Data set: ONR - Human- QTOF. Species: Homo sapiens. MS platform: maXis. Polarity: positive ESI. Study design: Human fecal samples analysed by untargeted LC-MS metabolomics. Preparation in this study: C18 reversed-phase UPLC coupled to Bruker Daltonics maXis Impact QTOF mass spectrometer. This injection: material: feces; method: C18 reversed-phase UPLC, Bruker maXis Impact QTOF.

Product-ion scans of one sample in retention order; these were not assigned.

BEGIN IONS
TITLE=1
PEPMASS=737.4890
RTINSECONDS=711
80.947 120
142.936 54
191.103 64
235.134 92
237.113 74
313.126 57
421.247 55
458.262 54
667.540 69
679.534 185
680.531 132
701.512 999
702.510 508
734.556 107
735.474 134
735.562 148
END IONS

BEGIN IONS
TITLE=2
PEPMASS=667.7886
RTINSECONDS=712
175.135 6
181.085 9
311.293 10
359.222 6
361.241 9
447.295 10
467.308 7
505.339 7
554.375 7
665.563 15
667.789 999
END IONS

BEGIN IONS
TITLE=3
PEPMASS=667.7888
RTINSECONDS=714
223.094 6
317.174 8
361.240 6
385.233 6
438.292 6
447.290 5
664.458 6
665.459 7
665.524 9
665.570 20
667.789 999
END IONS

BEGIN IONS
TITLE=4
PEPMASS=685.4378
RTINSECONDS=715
685.437 999
END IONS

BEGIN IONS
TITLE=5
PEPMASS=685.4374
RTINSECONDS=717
685.437 999
END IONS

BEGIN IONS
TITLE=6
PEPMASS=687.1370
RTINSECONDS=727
685.437 608
687.137 999
END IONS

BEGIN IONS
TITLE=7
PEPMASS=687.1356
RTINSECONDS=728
431.274 13
616.499 13
685.437 379
687.137 999
END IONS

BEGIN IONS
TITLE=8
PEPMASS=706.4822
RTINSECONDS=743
123.041 26
165.088 22
209.082 32
237.110 24
243.942 20
255.121 22
267.119 21
329.160 24
407.169 23
409.277 18
641.520 22
671.398 18
686.795 57
687.138 76
687.472 50
702.896 20
703.481 26
703.553 66
704.495 23
704.557 54
706.482 999
END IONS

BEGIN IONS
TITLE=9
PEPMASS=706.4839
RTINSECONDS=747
123.041 13
158.963 9
237.109 10
255.118 10
277.102 9
389.251 11
647.475 9
686.793 10
687.472 11
703.411 9
703.468 11
703.549 40
704.011 9
704.585 19
704.647 10
706.484 999
END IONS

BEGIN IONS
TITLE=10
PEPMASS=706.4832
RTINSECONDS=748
181.087 8
197.081 9
209.081 12
217.088 7
237.109 16
251.124 9
255.122 9
267.087 7
309.164 14
409.265 15
496.330 11
686.811 10
687.138 7
703.223 10
703.474 9
703.559 29
703.718 7
704.209 8
704.461 10
704.515 11
704.578 20
706.483 999
END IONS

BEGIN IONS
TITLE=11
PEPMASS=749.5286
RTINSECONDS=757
123.041 61
209.079 40
217.110 42
327.229 47
419.257 110
420.253 50
687.525 72
703.527 999
704.533 427
705.533 93
706.491 89
706.802 58
746.561 59
746.640 55
747.009 54
747.415 62
747.579 50
END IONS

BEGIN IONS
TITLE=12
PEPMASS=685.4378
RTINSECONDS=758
123.041 88
181.085 74
191.104 34
197.077 35
221.115 72
251.135 50
253.105 38
253.146 36
255.118 37
267.120 37
309.168 35
361.236 65
375.250 54
403.301 36
433.314 40
682.577 80
683.399 64
683.525 38
683.595 57
683.635 66
685.438 999
END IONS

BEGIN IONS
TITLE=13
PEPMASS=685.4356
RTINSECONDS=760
121.064 68
123.041 47
177.087 49
178.089 46
181.083 76
195.096 56
209.074 56
211.094 53
221.122 49
237.109 52
255.120 55
317.171 80
361.237 76
403.298 53
682.572 148
683.431 93
683.564 70
683.629 84
685.435 999
END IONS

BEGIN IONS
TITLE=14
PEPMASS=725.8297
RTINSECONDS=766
181.086 29
197.078 26
237.115 31
685.439 440
686.439 235
687.447 44
706.146 147
706.478 106
706.818 54
707.144 53
707.478 34
722.272 27
723.448 40
723.507 37
723.562 28
723.740 31
723.994 27
724.228 40
725.831 999
END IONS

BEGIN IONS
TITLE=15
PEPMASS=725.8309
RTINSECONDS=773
123.041 14
179.071 10
181.080 10
239.081 10
685.439 152
686.434 61
687.444 11
706.148 10
706.473 10
723.415 9
723.549 14
724.001 16
725.830 999
END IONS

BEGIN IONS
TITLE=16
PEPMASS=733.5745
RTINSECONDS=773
187.037 999
188.040 198
195.101 50
197.077 46
209.076 56
211.094 88
251.128 49
329.152 55
405.073 49
425.222 58
569.526 440
570.531 172
571.545 84
730.580 47
730.824 46
731.528 61
731.568 126
733.573 671
END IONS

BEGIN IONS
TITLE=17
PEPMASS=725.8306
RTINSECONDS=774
129.988 6
137.059 7
162.998 7
163.075 7
181.084 6
197.083 10
211.096 8
265.105 7
423.196 9
438.290 7
443.227 6
685.439 86
686.436 63
687.447 9
723.538 7
725.831 999
END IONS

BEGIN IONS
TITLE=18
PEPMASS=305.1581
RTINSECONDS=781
167.995 66
212.235 63
249.111 54
303.140 260
305.157 999
END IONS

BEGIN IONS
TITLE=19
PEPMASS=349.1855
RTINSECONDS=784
237.109 54
293.141 42
347.169 125
349.184 999
END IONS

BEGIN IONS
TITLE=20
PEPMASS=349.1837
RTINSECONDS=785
80.949 45
123.042 50
175.080 52
233.079 54
293.137 50
347.166 202
347.217 45
347.262 54
349.184 999
END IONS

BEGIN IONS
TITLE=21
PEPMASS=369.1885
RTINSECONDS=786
90.975 544
163.000 479
175.040 662
183.063 473
184.887 999
213.109 538
312.256 455
367.214 532
369.190 863
END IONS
